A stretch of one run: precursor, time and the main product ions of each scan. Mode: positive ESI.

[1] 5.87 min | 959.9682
#m/z, Height
226.9466, 13
301.1788, 8
482.6739, 8
520.2831, 10
762.0452, 9
806.6426, 8
857.6938, 10
869.8250, 8
892.3860, 9
959.9683, 100

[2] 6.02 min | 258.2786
#m/z, Height
133.0740, 8
137.0919, 9
165.1605, 7
170.0076, 7
215.0348, 8
220.0087, 7
239.1473, 12
256.2633, 12
256.3009, 12
258.2792, 100

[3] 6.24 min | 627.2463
#m/z, Height
226.9518, 12
481.1831, 12
482.1920, 8
495.1967, 11
554.1962, 10
566.2817, 13
568.2283, 19
625.2545, 22
625.3988, 10
627.2459, 100

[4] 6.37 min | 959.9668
#m/z, Height
175.1477, 7
253.1915, 8
387.2433, 7
571.2371, 6
698.3159, 7
730.3358, 7
869.9724, 7
876.6302, 7
958.0084, 10
959.9673, 100

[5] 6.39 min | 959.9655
#m/z, Height
381.0914, 8
401.1876, 10
539.2054, 9
551.8677, 10
587.5386, 10
687.3458, 11
689.3875, 9
851.2245, 9
884.3245, 8
959.9655, 100

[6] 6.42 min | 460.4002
#m/z, Height
113.0564, 2
144.1025, 3
162.1108, 2
236.1534, 3
315.1777, 2
379.1567, 2
397.1744, 2
435.1516, 2
442.3413, 2
460.3983, 100

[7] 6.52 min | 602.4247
#m/z, Height
236.1426, 17
364.1900, 20
365.1979, 7
456.3799, 7
457.3684, 7
470.1763, 7
474.3773, 12
584.4330, 10
599.3345, 8
602.4261, 100

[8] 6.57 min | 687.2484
#m/z, Height
413.2640, 7
549.2481, 25
550.2490, 9
585.3215, 6
613.2140, 7
628.2318, 8
683.4376, 9
684.4335, 16
685.4379, 6
687.2471, 100

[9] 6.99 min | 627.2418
#m/z, Height
186.0833, 11
468.2098, 12
474.3722, 13
494.1931, 11
505.2316, 12
540.2301, 19
566.2498, 11
625.2612, 25
625.3076, 19
627.2447, 100

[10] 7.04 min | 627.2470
#m/z, Height
184.0797, 6
226.9540, 6
390.2567, 6
424.9001, 10
494.1905, 10
540.2326, 7
541.2330, 7
550.2247, 8
625.2719, 7
627.2432, 100

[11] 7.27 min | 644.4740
#m/z, Height
109.1104, 8
145.0957, 6
236.1485, 7
256.9676, 6
406.2430, 8
474.3805, 15
475.3836, 10
641.4093, 9
642.2445, 6
644.4697, 100

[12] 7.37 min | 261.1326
#m/z, Height
154.0643, 6
171.1147, 9
189.0105, 6
213.9781, 8
220.9350, 12
233.1588, 7
259.0795, 16
259.1169, 15
259.2184, 7
261.1294, 100

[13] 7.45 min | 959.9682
#m/z, Height
226.9557, 11
311.0083, 9
450.8725, 9
518.8226, 9
603.5175, 9
643.8210, 9
675.0872, 10
709.5470, 9
918.2853, 9
959.9636, 100

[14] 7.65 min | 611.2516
#m/z, Height
186.1187, 6
336.9934, 9
357.9671, 6
398.8988, 6
452.2130, 6
498.8810, 6
509.2295, 6
529.0129, 7
552.2361, 20
611.2473, 100

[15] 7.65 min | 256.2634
#m/z, Height
90.8609, 5
119.0854, 6
143.0675, 6
171.9803, 6
189.1529, 5
192.1372, 6
208.1923, 6
218.1440, 5
254.2502, 5
256.2639, 100

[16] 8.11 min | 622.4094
#m/z, Height
451.2212, 43
465.2310, 55
466.2307, 87
493.2552, 47
504.2516, 50
521.2598, 53
524.2306, 53
538.2551, 100
565.2385, 73
588.3977, 56

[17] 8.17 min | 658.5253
#m/z, Height
127.0774, 9
236.1479, 12
298.1609, 10
347.0896, 9
474.3760, 19
475.3775, 10
486.2704, 10
522.0961, 9
576.3427, 9
658.5247, 100

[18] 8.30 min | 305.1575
#m/z, Height
107.9664, 7
164.9466, 8
171.1330, 7
220.9365, 7
232.8581, 7
239.2303, 7
257.1526, 7
283.6972, 7
287.9435, 6
305.1572, 100

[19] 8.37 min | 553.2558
#m/z, Height
104.1054, 7
399.7618, 8
419.1935, 11
510.9806, 9
519.0056, 7
528.0090, 14
550.4548, 11
551.2088, 8
551.3531, 23
553.2551, 100

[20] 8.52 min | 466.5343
#m/z, Height
104.1135, 9
301.1683, 7
368.7293, 8
382.8416, 7
450.9524, 7
463.2728, 11
464.1763, 11
464.3169, 9
464.8098, 8
466.5325, 100

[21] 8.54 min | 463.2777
#m/z, Height
238.2185, 17
289.9258, 22
311.9318, 22
351.1986, 17
357.0750, 17
392.9702, 18
420.2766, 19
450.7622, 25
461.3493, 17
463.2789, 100

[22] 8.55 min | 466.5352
#m/z, Height
243.2873, 7
258.8981, 6
327.9394, 7
341.9841, 8
359.1578, 6
436.2524, 6
463.2921, 22
463.7727, 6
464.2895, 10
466.5314, 100

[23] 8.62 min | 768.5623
#m/z, Height
158.9649, 9
236.1480, 13
474.3779, 11
475.3734, 11
514.3168, 7
750.5483, 23
751.5504, 16
765.4756, 7
766.5277, 7
768.5585, 100

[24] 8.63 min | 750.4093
#m/z, Height
147.9964, 9
260.2319, 9
265.1443, 9
631.4526, 9
683.4371, 11
709.3754, 100
710.3879, 41
711.3780, 37
712.3809, 25
747.4572, 9

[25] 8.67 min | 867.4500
#m/z, Height
217.1017, 10
709.3160, 16
714.4697, 10
769.3643, 11
777.3572, 12
793.3685, 11
851.4394, 11
863.6084, 13
865.3370, 12
867.4506, 100

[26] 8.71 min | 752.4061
#m/z, Height
200.1390, 15
236.1421, 11
365.1381, 11
446.3499, 13
566.8022, 12
667.5013, 10
709.3763, 100
710.3878, 33
711.3871, 28
712.3858, 35

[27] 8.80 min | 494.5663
#m/z, Height
179.1794, 3
180.1878, 4
244.1032, 4
257.2101, 4
263.2426, 5
288.9217, 7
300.8473, 3
373.2221, 4
479.4019, 4
494.5652, 100

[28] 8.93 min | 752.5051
#m/z, Height
352.2512, 12
590.4869, 14
663.4874, 20
693.3535, 15
709.3773, 100
710.3755, 35
711.3762, 53
712.3737, 24
713.3832, 13
752.5045, 68

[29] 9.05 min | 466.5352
#m/z, Height
226.9497, 4
264.9309, 5
265.9606, 4
399.8931, 5
463.2839, 22
463.7831, 15
464.2603, 10
464.3898, 5
464.7982, 4
466.5322, 100

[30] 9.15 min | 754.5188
#m/z, Height
564.4571, 12
663.4861, 15
665.5073, 25
666.5105, 11
709.3806, 10
710.3813, 15
711.3723, 23
712.3824, 15
737.4902, 9
754.5180, 100

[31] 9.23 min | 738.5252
#m/z, Height
590.4650, 13
591.4752, 6
631.4973, 6
649.5173, 28
650.5176, 13
694.5202, 7
703.4917, 10
721.4871, 11
722.4893, 9
738.5222, 100

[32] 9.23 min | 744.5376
#m/z, Height
149.0557, 17
249.2205, 15
578.4758, 19
596.4904, 18
709.3778, 19
726.5246, 74
727.5273, 38
740.5364, 14
742.4559, 14
744.5352, 100

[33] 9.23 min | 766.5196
#m/z, Height
226.9473, 11
463.3567, 10
558.4475, 9
576.4594, 10
636.4655, 11
675.4882, 12
677.5079, 19
731.4749, 13
749.4868, 10
766.5155, 100

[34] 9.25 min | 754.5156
#m/z, Height
204.0890, 13
606.4577, 16
709.3806, 76
710.3828, 88
711.3799, 100
712.3780, 52
713.3920, 31
751.4095, 13
752.5403, 18
754.5198, 80

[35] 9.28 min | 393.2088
#m/z, Height
149.0215, 20
167.0327, 13
174.0143, 10
207.0711, 9
249.2547, 11
312.1818, 10
327.9288, 10
350.2560, 11
353.2795, 11
393.2094, 100

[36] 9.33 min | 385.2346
#m/z, Height
173.0833, 9
184.0121, 8
251.8913, 10
279.1694, 9
280.8983, 11
345.1972, 10
361.2125, 11
383.2727, 24
383.3124, 12
385.2333, 100

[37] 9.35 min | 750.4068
#m/z, Height
198.9835, 6
385.2392, 11
591.4932, 11
709.3788, 100
709.4776, 6
710.3825, 44
711.3746, 62
712.3828, 12
746.4836, 7
746.8317, 7

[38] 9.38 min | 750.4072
#m/z, Height
226.9616, 7
323.9153, 7
592.4908, 7
693.3477, 9
695.3450, 11
709.3767, 100
710.3845, 41
711.3781, 49
712.3749, 17
750.4113, 11

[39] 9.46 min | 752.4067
#m/z, Height
313.2640, 11
335.2629, 11
351.2288, 10
693.3492, 17
709.3817, 100
710.3818, 55
711.3780, 71
712.3786, 40
730.5419, 11
748.5468, 11

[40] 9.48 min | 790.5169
#m/z, Height
58.0457, 8
162.0141, 15
184.0741, 10
515.3106, 8
664.4304, 7
699.4940, 9
717.5002, 57
718.5046, 40
719.4836, 14
790.5106, 100

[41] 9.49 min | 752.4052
#m/z, Height
693.3429, 10
694.3488, 9
709.3796, 100
710.3822, 48
711.3765, 52
712.3806, 21
713.3846, 8
730.5422, 27
748.5561, 20
749.5623, 11

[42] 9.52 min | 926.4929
#m/z, Height
162.0143, 8
257.0113, 11
324.9993, 8
717.4941, 8
718.5013, 9
789.9807, 9
790.5112, 13
922.0096, 100
923.0097, 49
924.0142, 14

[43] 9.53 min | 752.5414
#m/z, Height
604.4899, 10
661.5059, 14
663.5306, 22
664.5305, 17
709.3776, 41
710.3819, 26
711.3786, 30
712.3865, 13
717.4995, 10
752.5389, 100

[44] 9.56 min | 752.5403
#m/z, Height
604.4886, 10
661.5120, 9
663.5267, 23
709.3813, 31
710.3865, 17
711.3806, 23
712.3793, 9
717.5026, 6
735.5139, 13
752.5391, 100

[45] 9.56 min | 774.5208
#m/z, Height
226.9540, 17
358.2379, 19
623.5064, 12
694.8541, 12
701.5071, 59
702.5027, 33
703.4984, 14
770.5347, 26
771.4896, 24
774.5199, 100

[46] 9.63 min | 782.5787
#m/z, Height
300.2849, 11
382.8496, 12
437.2341, 11
474.3796, 32
475.3767, 11
693.4131, 12
750.5522, 45
751.5620, 17
779.4982, 15
782.5758, 100

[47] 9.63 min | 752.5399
#m/z, Height
649.4131, 6
663.5151, 13
664.5241, 8
693.3425, 11
709.3765, 100
710.3826, 62
711.3790, 48
712.3841, 14
750.5413, 6
752.5414, 27

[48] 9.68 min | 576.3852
#m/z, Height
232.1301, 5
275.2079, 5
533.4898, 5
541.3405, 8
572.4355, 5
573.3893, 6
573.4312, 9
573.8901, 6
574.4111, 13
576.3834, 100

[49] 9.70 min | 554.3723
#m/z, Height
166.0912, 7
218.9235, 7
519.4841, 7
521.3593, 7
539.8846, 7
543.3976, 10
543.8797, 8
551.3550, 25
552.3535, 27
554.3710, 100

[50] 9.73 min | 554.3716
#m/z, Height
279.0733, 6
293.2120, 5
417.2343, 8
418.8009, 5
543.3818, 9
543.8705, 7
551.3461, 31
551.8945, 13
552.3632, 15
554.3704, 100

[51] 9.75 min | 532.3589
#m/z, Height
275.1975, 6
358.2757, 5
465.2298, 6
521.8669, 5
529.3137, 5
529.3552, 6
529.4005, 4
529.4383, 5
529.8187, 10
532.3570, 100

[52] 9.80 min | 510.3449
#m/z, Height
226.9477, 9
256.2604, 9
441.8992, 7
499.7615, 7
507.3176, 12
507.8080, 15
507.8763, 6
508.3188, 12
508.5807, 100
510.3430, 91

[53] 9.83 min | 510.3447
#m/z, Height
158.9669, 8
210.1236, 7
419.2574, 7
499.8522, 11
500.3589, 9
507.3203, 15
507.8100, 15
508.3319, 18
508.5801, 100
510.3440, 52

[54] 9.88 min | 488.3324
#m/z, Height
166.0861, 7
265.9672, 7
465.7762, 7
485.1125, 7
485.2876, 19
485.7934, 32
486.2925, 10
486.5093, 9
486.7973, 11
488.3300, 100

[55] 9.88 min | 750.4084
#m/z, Height
145.1044, 8
709.3782, 100
709.6476, 9
710.3818, 77
711.3790, 71
712.3765, 38
732.5723, 8
746.5444, 10
747.5383, 9
748.4937, 9

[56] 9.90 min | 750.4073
#m/z, Height
709.3785, 100
709.4598, 8
710.3856, 43
711.3817, 48
712.3811, 13
713.3823, 9
732.5803, 6
733.5732, 7
746.8364, 6
748.4933, 9

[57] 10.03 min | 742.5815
#m/z, Height
236.1485, 19
474.3742, 39
475.3796, 23
486.3403, 17
706.5446, 15
708.5714, 31
709.5823, 17
724.5699, 19
725.5631, 16
742.5791, 100

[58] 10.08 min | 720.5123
#m/z, Height
279.2465, 13
349.2559, 14
572.4677, 16
631.4977, 33
632.4835, 13
659.5064, 17
685.4690, 15
703.4841, 15
717.3774, 23
720.5104, 100

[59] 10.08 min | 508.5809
#m/z, Height
156.0346, 8
210.1150, 8
217.2190, 9
226.9450, 15
238.2586, 8
414.7585, 8
433.4181, 8
484.7794, 7
505.8264, 9
508.5790, 100

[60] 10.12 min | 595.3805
#m/z, Height
155.0815, 10
161.0111, 10
237.0713, 11
294.9359, 17
346.7915, 10
464.5143, 10
526.2930, 12
593.3318, 11
593.3505, 14
595.3815, 100

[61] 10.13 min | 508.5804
#m/z, Height
226.9497, 8
306.8894, 6
329.0434, 6
380.3072, 6
391.2798, 8
430.3781, 6
437.2468, 6
439.2425, 6
441.2762, 7
508.5793, 100

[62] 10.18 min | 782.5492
#m/z, Height
593.4820, 10
634.5089, 21
652.5121, 12
691.5145, 11
693.5355, 13
694.5455, 14
709.5382, 13
747.5078, 11
765.5212, 10
782.5490, 100

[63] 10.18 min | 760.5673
#m/z, Height
149.0552, 20
160.9858, 17
224.2365, 57
276.2305, 21
294.2393, 18
312.2525, 30
724.5398, 18
743.5516, 20
757.6108, 16
760.5632, 100

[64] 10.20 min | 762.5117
#m/z, Height
193.1980, 9
236.1467, 8
294.2579, 9
575.3942, 24
576.3951, 9
636.5220, 7
662.4680, 8
742.5547, 7
760.5653, 29
762.5087, 100

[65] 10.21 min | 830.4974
#m/z, Height
226.9494, 22
230.9942, 11
249.1918, 9
283.0206, 8
427.3116, 9
433.3890, 9
762.5084, 100
763.5145, 46
764.5157, 11
830.4900, 28

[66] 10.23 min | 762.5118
#m/z, Height
226.9539, 4
276.2269, 4
346.2701, 6
703.4896, 5
742.5530, 7
743.5502, 5
749.5263, 5
760.4957, 5
760.5685, 14
762.5094, 100

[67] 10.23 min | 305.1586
#m/z, Height
135.9292, 6
174.1534, 6
186.0834, 7
302.1295, 9
303.0400, 11
303.1023, 11
305.1561, 100

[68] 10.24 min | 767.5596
#m/z, Height
158.9642, 34
226.9528, 100
362.9282, 47
566.8914, 38
618.5022, 36
675.5236, 42
677.5402, 95
763.5146, 46
765.5332, 36
767.5543, 84

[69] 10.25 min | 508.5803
#m/z, Height
226.9488, 8
270.9912, 3
291.0453, 3
306.8958, 3
372.1847, 3
388.8779, 3
397.3142, 3
438.2326, 4
506.4668, 6
508.5801, 100

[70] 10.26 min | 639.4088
#m/z, Height
158.9666, 8
215.1296, 8
226.9483, 8
283.2616, 17
476.2285, 8
495.0652, 8
569.3226, 15
603.3215, 9
618.9424, 9
639.4040, 100

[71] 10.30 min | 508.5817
#m/z, Height
269.3056, 3
306.8953, 6
363.7208, 3
413.2678, 2
439.7050, 3
493.5339, 2
505.2486, 2
506.3400, 3
506.4607, 3
508.5798, 100

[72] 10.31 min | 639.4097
#m/z, Height
85.1043, 10
226.9474, 10
245.1894, 8
276.9329, 9
283.2543, 8
505.1278, 8
558.5592, 8
569.3154, 10
597.8828, 10
639.4061, 100

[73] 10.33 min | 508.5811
#m/z, Height
142.9389, 4
256.2613, 3
270.3210, 4
301.1822, 3
306.8876, 4
437.2349, 3
504.4559, 4
505.4530, 3
506.3731, 4
508.5797, 100

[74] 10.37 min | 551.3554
#m/z, Height
147.1212, 12
195.1336, 15
280.8996, 12
299.1650, 12
481.2531, 17
527.9879, 14
529.0767, 12
548.4798, 16
549.4716, 13
551.3506, 100

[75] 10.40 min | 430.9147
#m/z, Height
158.9639, 21
206.1355, 7
226.9514, 100
294.9425, 7
362.9261, 9
387.7483, 8
428.2313, 9
428.2837, 8
429.2738, 11
429.3150, 30

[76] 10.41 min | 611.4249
#m/z, Height
106.0681, 12
184.9447, 10
200.9508, 18
229.1857, 11
310.3416, 11
352.3073, 11
609.3149, 11
609.3647, 13
609.3882, 12
611.4246, 100

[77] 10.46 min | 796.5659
#m/z, Height
226.9478, 20
236.1465, 17
253.8726, 17
388.8464, 15
630.5027, 15
648.5252, 12
707.5512, 15
708.5534, 18
793.5368, 27
796.5668, 100

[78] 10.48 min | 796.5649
#m/z, Height
606.5060, 4
648.5174, 7
707.5543, 8
708.5571, 6
762.5421, 4
779.5303, 6
793.5462, 10
794.5450, 5
794.5654, 8
796.5654, 100

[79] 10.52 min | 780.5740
#m/z, Height
226.9520, 35
612.4475, 15
632.5257, 16
691.5673, 21
745.5383, 17
763.5472, 20
776.5118, 22
777.5355, 16
778.5536, 14
780.5720, 100

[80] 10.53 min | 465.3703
#m/z, Height
128.1497, 5
222.0916, 5
226.9561, 5
284.8313, 5
331.1801, 5
398.1555, 7
463.1829, 6
463.2921, 18
463.7847, 9
465.3686, 100

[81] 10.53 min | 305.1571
#m/z, Height
145.0980, 6
158.9693, 6
162.8064, 5
255.0536, 6
257.8934, 7
260.8969, 6
303.1078, 6
303.1333, 16
303.1809, 6
305.1574, 100

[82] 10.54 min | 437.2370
#m/z, Height
123.1151, 12
168.0152, 11
184.8884, 16
218.9087, 11
301.1476, 11
322.8700, 11
371.1643, 19
395.3053, 10
414.2557, 10
437.2346, 100

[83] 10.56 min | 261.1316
#m/z, Height
111.0445, 5
126.9697, 5
171.0133, 6
171.0679, 5
180.0222, 6
193.0984, 5
195.1532, 6
258.2964, 5
259.1512, 5
261.1294, 100

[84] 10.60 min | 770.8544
#m/z, Height
226.9491, 59
236.1483, 28
362.9299, 43
430.9131, 100
498.9013, 63
566.8873, 53
634.8785, 28
735.5956, 31
750.5894, 36
751.5919, 26

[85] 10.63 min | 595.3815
#m/z, Height
142.9366, 16
421.7920, 11
430.9170, 11
511.2830, 24
525.2892, 17
526.3117, 16
529.3105, 11
591.4479, 10
592.3770, 12
595.3785, 100

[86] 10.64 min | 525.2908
#m/z, Height
142.9367, 16
184.8900, 15
186.8851, 11
321.8640, 11
388.8422, 16
522.5845, 24
523.2773, 12
523.5471, 13
523.6024, 17
525.2860, 100

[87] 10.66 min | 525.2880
#m/z, Height
132.9868, 10
142.9377, 16
184.8882, 13
270.3062, 10
483.2470, 12
489.7922, 11
522.5891, 31
523.2949, 13
523.5930, 11
525.2845, 100

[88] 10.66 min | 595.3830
#m/z, Height
164.9198, 19
184.8920, 16
226.9530, 36
253.8823, 16
362.9192, 20
388.8495, 13
456.8399, 14
525.2820, 30
592.4034, 16
595.3816, 100

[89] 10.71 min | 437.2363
#m/z, Height
180.1104, 7
184.8873, 19
252.8822, 7
320.9099, 9
372.1656, 7
406.2301, 7
434.2305, 8
434.7449, 7
435.2887, 10
437.2361, 100

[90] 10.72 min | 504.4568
#m/z, Height
184.8879, 67
252.8854, 28
256.3012, 27
320.8608, 72
335.2165, 36
353.2345, 31
414.7706, 29
456.8319, 33
501.3198, 33
504.4532, 100

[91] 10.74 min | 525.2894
#m/z, Height
113.1326, 13
142.9361, 24
252.8803, 18
320.8638, 20
388.8532, 17
522.5966, 52
523.2864, 18
523.5697, 23
523.6017, 14
525.2866, 100

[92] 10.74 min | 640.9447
#m/z, Height
233.1681, 8
283.2620, 13
458.0597, 11
569.3926, 9
637.9462, 8
638.4811, 12
638.6775, 8
638.9318, 8
639.4053, 100
640.9474, 62

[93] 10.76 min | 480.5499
#m/z, Height
149.0200, 5
157.0905, 4
188.1006, 6
206.0385, 5
346.1596, 4
441.1340, 4
441.2974, 48
442.3018, 12
477.3083, 5
480.5494, 100

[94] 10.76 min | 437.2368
#m/z, Height
85.9769, 7
143.0747, 8
184.8899, 23
284.8147, 7
320.8598, 16
372.1426, 7
376.2698, 9
435.2597, 7
435.3511, 8
437.2318, 100

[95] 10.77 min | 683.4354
#m/z, Height
205.0455, 6
291.0760, 7
343.1373, 6
482.8883, 6
613.3340, 8
619.4033, 6
679.5312, 6
681.3760, 7
681.8262, 7
683.4340, 100

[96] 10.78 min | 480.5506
#m/z, Height
130.1606, 8
226.9467, 9
254.2915, 9
320.8708, 8
343.1262, 8
345.2308, 8
441.2967, 43
442.2940, 19
478.3134, 14
480.5500, 100

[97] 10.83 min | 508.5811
#m/z, Height
306.8957, 6
437.2340, 4
439.2538, 3
441.2961, 17
442.3002, 7
505.4195, 3
506.2874, 5
506.4655, 9
506.5538, 6
508.5820, 100

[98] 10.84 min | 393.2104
#m/z, Height
149.0196, 11
158.9688, 13
167.0262, 8
226.9498, 9
233.0801, 6
243.1094, 6
339.9118, 8
346.7896, 6
391.3036, 6
393.2101, 100

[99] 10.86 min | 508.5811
#m/z, Height
227.0518, 4
274.1681, 4
437.2369, 7
441.2877, 14
442.3096, 4
443.2519, 5
445.3704, 4
506.1714, 5
506.4746, 9
508.5801, 100

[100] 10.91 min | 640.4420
#m/z, Height
164.9238, 12
202.8997, 11
226.9465, 19
254.2855, 13
430.9485, 12
569.3053, 13
604.2175, 12
638.4133, 14
638.5283, 13
640.4371, 100

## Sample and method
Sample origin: Cyanobacteria
Acquired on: maXis
Preparation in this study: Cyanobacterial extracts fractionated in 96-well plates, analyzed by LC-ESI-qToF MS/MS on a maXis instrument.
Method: LC-ESI-qToF MS/MS, maXis
Project: Cyanobacteria
